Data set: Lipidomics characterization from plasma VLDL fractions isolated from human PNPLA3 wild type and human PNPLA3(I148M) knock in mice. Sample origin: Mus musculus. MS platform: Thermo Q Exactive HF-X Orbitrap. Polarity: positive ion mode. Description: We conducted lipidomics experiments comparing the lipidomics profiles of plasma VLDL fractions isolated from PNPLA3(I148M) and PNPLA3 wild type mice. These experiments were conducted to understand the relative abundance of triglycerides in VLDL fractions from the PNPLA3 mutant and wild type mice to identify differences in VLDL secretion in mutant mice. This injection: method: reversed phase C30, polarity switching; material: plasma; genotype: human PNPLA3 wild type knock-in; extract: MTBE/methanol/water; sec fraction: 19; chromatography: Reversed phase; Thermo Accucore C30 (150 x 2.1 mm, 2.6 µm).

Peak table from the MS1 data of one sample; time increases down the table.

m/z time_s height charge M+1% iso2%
946.9170 1417 8.1e5 1 79 -
723.5127 1417 3.1e5 - - -
213.0869 1417 2.9e5 - - -
1098.0885 1418 1.0e6 - - -
990.8659 1418 3.6e5 - - -
1009.0614 1418 3.4e5 - - -
538.5086 1418 2.6e5 - - -
301.1262 1418 2.5e5 - - -
265.2022 1419 3.2e5 - - -
203.1390 1419 3.0e5 - - -
272.9696 1419 2.9e5 - - -
248.1352 1419 2.8e5 - - -
267.1566 1419 2.5e5 - - -
222.1348 1419 2.3e5 - - -
740.5778 1420 4.4e5 - - -
566.5402 1420 3.0e5 - - -
988.9282 1420 2.5e5 - - -
254.9075 1420 2.4e5 - - -
880.9426 1420 5.2e5 - - -
755.6773 1420 3.8e5 - - -
948.9225 1420 3.1e5 - - -
227.1866 1420 2.8e5 - - -
259.1400 1420 2.7e5 - - -
444.3237 1420 2.6e5 - - -
406.2931 1420 2.4e5 - - -
1294.9915 1421 4.1e5 - - -
224.8454 1421 3.4e5 - - -
540.4478 1421 3.1e5 - - -
214.0896 1421 2.9e5 - - -
325.1613 1421 2.5e5 - - -
1069.0821 1422 5.3e5 - - -
313.1166 1422 3.7e5 - - -
981.0303 1422 3.6e5 - - -
239.0801 1422 3.6e5 - - -
1156.1561 1422 3.3e5 - - -
415.3029 1422 3.3e5 - - -
648.6310 1422 3.1e5 - - -
483.2720 1422 3.1e5 - - -
301.1620 1422 3.0e5 - - -
678.6661 1422 2.9e5 - - -
